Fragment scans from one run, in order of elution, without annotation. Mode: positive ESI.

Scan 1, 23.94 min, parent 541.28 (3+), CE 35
{"ions": [[491.31, 14], [497.60, 3], [509.69, 9], [525.67, 6], [680.06, 6], [736.52, 100], [737.50, 2]]}

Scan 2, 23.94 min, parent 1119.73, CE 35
{"ions": [[957.49, 100], [980.18, 82], [1018.72, 84], [1086.61, 49], [1095.39, 67]]}

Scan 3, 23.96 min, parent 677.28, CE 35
{"ions": [[386.25, 35], [465.46, 40], [478.96, 39], [490.37, 26], [497.45, 61], [503.52, 26], [520.36, 68], [524.36, 16], [548.26, 25], [591.20, 30], [595.26, 47], [597.81, 62], [627.18, 54], [629.54, 37], [630.36, 85], [633.62, 22], [641.18, 23], [645.27, 56], [659.32, 100]]}

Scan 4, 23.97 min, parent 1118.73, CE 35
{"ions": [[668.22, 100], [1101.77, 60], [1119.06, 61]]}

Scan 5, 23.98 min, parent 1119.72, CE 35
{"ions": [[518.20, 74], [988.01, 48], [1061.21, 100], [1087.32, 42]]}

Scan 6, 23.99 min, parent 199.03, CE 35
{"ions": [[67.14, 18], [69.12, 44], [71.11, 11], [72.11, 23], [79.09, 26], [81.01, 55], [82.01, 10], [83.03, 93], [84.12, 20], [86.10, 20], [93.08, 38], [95.05, 58], [96.15, 14], [97.06, 100], [98.10, 8], [100.18, 33], [107.09, 58], [109.13, 12], [110.07, 7], [111.02, 38], [112.18, 7], [114.23, 32], [121.08, 51], [122.18, 9], [123.07, 10], [124.25, 10], [125.15, 16], [128.22, 39], [135.11, 14], [139.24, 17], [156.33, 18], [157.40, 9], [158.05, 45], [163.16, 15], [180.35, 13], [181.26, 21]]}

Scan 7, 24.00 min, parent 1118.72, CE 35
{"ions": [[834.21, 66], [841.51, 92], [1101.48, 100]]}

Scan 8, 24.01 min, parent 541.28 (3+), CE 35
{"ions": [[491.36, 12], [497.95, 3], [509.73, 9], [525.60, 6], [582.81, 2], [680.02, 4], [736.52, 100]]}

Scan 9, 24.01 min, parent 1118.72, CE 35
{"ions": [[904.30, 4], [956.15, 9], [1093.32, 100], [1094.32, 6], [1100.81, 10]]}

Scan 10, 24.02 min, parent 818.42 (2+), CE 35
{"ions": [[308.19, 3], [373.24, 3], [455.31, 5], [472.27, 7], [571.28, 5], [642.39, 4], [665.71, 13], [666.34, 7], [680.02, 52], [687.87, 8], [722.69, 16], [727.70, 6], [736.50, 63], [744.19, 10], [745.02, 4], [763.98, 3], [769.17, 4], [777.85, 43], [778.47, 11], [786.57, 100], [792.58, 2], [795.83, 4], [800.77, 17], [801.38, 13], [808.44, 6], [994.43, 10], [995.45, 2], [1065.50, 19], [1066.51, 6], [1136.63, 3], [1164.51, 43], [1165.50, 17], [1221.55, 15], [1222.60, 7], [1358.59, 9], [1359.65, 4]]}

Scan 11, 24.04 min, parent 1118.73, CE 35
{"ions": [[956.23, 100], [986.52, 70], [1077.10, 100]]}

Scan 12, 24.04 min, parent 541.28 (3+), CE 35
{"ions": [[404.89, 2], [456.18, 3], [482.12, 3], [491.34, 20], [497.73, 5], [498.38, 2], [509.76, 13], [525.66, 10], [582.64, 4], [626.43, 3], [680.04, 9], [736.28, 100], [736.91, 78]]}

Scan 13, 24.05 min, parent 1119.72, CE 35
{"ions": [[665.66, 73], [1076.07, 100], [1104.41, 80]]}

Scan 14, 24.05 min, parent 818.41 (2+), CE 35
{"ions": [[437.29, 3], [455.19, 3], [472.34, 9], [642.46, 3], [665.81, 18], [666.43, 8], [671.40, 3], [673.86, 4], [679.79, 44], [680.51, 16], [687.96, 9], [722.59, 12], [727.66, 4], [736.25, 40], [736.94, 26], [744.27, 16], [744.98, 4], [764.44, 5], [777.97, 47], [778.64, 10], [786.59, 100], [800.71, 11], [801.49, 12], [808.27, 4], [966.65, 4], [994.44, 10], [995.35, 4], [1065.44, 16], [1066.48, 5], [1136.23, 3], [1164.48, 44], [1165.49, 18], [1181.60, 4], [1221.45, 12], [1222.58, 7], [1358.66, 8]]}

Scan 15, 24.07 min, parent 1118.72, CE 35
{"ions": [[918.60, 100], [985.39, 20], [986.40, 75], [1100.60, 53], [1118.81, 18]]}

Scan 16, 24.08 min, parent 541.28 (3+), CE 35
{"ions": [[491.35, 15], [497.90, 5], [509.74, 12], [525.69, 7], [680.07, 5], [736.57, 100], [737.38, 5]]}

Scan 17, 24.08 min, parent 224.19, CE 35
{"ions": [[134.96, 3], [137.15, 5], [153.12, 5], [159.11, 7], [160.20, 3], [161.17, 6], [168.20, 5], [178.07, 7], [180.56, 4], [182.46, 15], [183.08, 35], [187.96, 7], [189.18, 5], [192.11, 4], [195.31, 5], [196.04, 8], [197.10, 12], [199.02, 2], [206.65, 32], [207.28, 100], [208.08, 46], [209.38, 3], [212.28, 3], [215.75, 4]]}

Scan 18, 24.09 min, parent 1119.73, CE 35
{"ions": [[666.46, 60], [796.32, 73], [957.65, 45], [963.13, 44], [965.67, 100]]}

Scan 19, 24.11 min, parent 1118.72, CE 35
{"ions": [[475.29, 19], [690.22, 85], [943.37, 45], [1013.32, 40], [1056.95, 100]]}

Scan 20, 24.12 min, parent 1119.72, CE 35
{"ions": [[485.39, 100]]}

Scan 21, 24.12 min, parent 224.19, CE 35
{"ions": [[160.88, 5], [164.75, 3], [168.07, 3], [177.38, 3], [178.14, 3], [180.02, 3], [182.98, 56], [187.22, 2], [196.02, 6], [196.96, 9], [197.94, 3], [207.05, 100], [208.16, 24], [214.60, 4]]}

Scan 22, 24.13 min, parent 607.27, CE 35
{"ions": [[363.30, 8], [395.21, 100], [396.29, 12], [575.27, 2]]}

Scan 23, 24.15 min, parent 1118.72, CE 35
{"ions": [[484.39, 92], [666.33, 38], [682.17, 49], [1088.60, 100]]}

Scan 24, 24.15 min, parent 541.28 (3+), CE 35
{"ions": [[491.29, 13], [497.71, 3], [509.63, 10], [525.61, 6], [680.02, 6], [736.50, 100], [737.44, 2]]}

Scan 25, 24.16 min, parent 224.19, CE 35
{"ions": [[161.14, 4], [166.14, 5], [178.12, 15], [181.08, 3], [182.99, 17], [186.94, 7], [188.13, 3], [189.01, 11], [190.07, 4], [193.08, 5], [194.99, 3], [196.25, 4], [196.98, 17], [198.79, 3], [206.43, 14], [207.29, 100], [208.12, 30], [210.05, 2]]}

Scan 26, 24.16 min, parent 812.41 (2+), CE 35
{"ions": [[308.35, 2], [540.25, 2], [626.69, 2], [666.59, 9], [667.44, 10], [672.28, 2], [680.61, 36], [681.31, 38], [682.14, 4], [723.28, 11], [724.07, 9], [728.21, 2], [729.16, 7], [737.02, 51], [737.93, 100], [789.40, 24], [790.07, 3], [794.24, 8], [794.97, 10], [802.96, 5], [1065.45, 2], [1066.50, 4], [1067.54, 7], [1068.48, 2], [1164.57, 3], [1165.50, 7], [1166.48, 10], [1167.52, 11], [1168.59, 2], [1222.77, 6], [1223.65, 5], [1224.55, 5]]}

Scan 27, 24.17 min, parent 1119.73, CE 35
{"ions": [[665.38, 63], [781.43, 66], [796.66, 64], [957.32, 65], [964.80, 100], [1101.65, 48]]}

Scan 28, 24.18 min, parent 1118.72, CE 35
{"ions": [[1060.84, 100]]}

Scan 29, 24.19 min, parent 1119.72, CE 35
{"ions": [[674.73, 70], [744.04, 75], [909.67, 39], [1045.86, 100], [1075.23, 62]]}

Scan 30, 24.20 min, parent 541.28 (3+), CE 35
{"ions": [[481.90, 2], [491.33, 25], [497.65, 5], [509.74, 17], [525.53, 11], [582.79, 2], [626.36, 3], [680.05, 6], [727.99, 3], [736.30, 100], [736.91, 78]]}

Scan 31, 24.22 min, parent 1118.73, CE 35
{"ions": [[665.34, 17], [1046.02, 100]]}

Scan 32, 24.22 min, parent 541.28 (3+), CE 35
{"ions": [[491.36, 11], [497.92, 4], [509.72, 9], [525.63, 5], [680.00, 4], [736.52, 100]]}

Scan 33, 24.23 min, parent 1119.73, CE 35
{"ions": [[743.25, 88], [1087.67, 100]]}

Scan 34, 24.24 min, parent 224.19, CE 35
{"ions": [[119.07, 2], [153.28, 3], [160.18, 4], [161.01, 4], [178.22, 4], [182.99, 39], [189.33, 8], [192.75, 3], [195.01, 2], [196.21, 5], [196.91, 12], [206.10, 12], [207.17, 100], [208.21, 20], [215.10, 4]]}

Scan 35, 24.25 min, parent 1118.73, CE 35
{"ions": [[666.23, 21], [894.18, 13], [989.48, 22], [1100.67, 100]]}

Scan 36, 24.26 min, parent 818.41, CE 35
{"ions": [[308.21, 3], [396.24, 2], [441.98, 2], [455.25, 4], [472.24, 7], [571.30, 5], [642.38, 3], [665.92, 17], [673.97, 3], [680.00, 56], [688.12, 6], [722.35, 12], [723.08, 4], [727.55, 4], [730.35, 4], [736.30, 43], [736.93, 30], [744.52, 12], [764.12, 4], [777.82, 39], [778.47, 14], [786.62, 100], [795.84, 5], [801.09, 17], [801.92, 4], [808.45, 6]]}

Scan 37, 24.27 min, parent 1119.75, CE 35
{"ions": [[863.14, 80], [1005.98, 31], [1058.32, 66], [1101.19, 100], [1101.92, 59]]}

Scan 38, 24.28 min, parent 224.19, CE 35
{"ions": [[109.16, 5], [123.14, 2], [137.09, 3], [150.12, 5], [153.13, 7], [158.92, 4], [160.17, 2], [161.19, 3], [163.38, 4], [164.57, 4], [166.15, 5], [177.93, 9], [179.04, 2], [180.09, 4], [182.99, 95], [187.25, 6], [187.96, 8], [188.90, 13], [189.89, 19], [195.00, 2], [196.18, 22], [197.06, 36], [199.02, 21], [206.16, 15], [207.16, 100], [208.20, 42], [210.14, 12]]}

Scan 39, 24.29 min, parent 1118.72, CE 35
{"ions": [[682.25, 100], [689.24, 10], [900.46, 13], [956.75, 30], [1028.26, 69], [1100.49, 43]]}

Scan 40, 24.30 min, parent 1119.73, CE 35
{"ions": [[923.28, 20], [1038.47, 100]]}

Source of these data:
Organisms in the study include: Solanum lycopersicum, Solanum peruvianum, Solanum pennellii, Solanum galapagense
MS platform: LTQ-FT (Thermo Fisher Scientific)
Sample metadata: organism: Solanum lycopersicum; tissue: fruit; cultivar: Furikoma
Data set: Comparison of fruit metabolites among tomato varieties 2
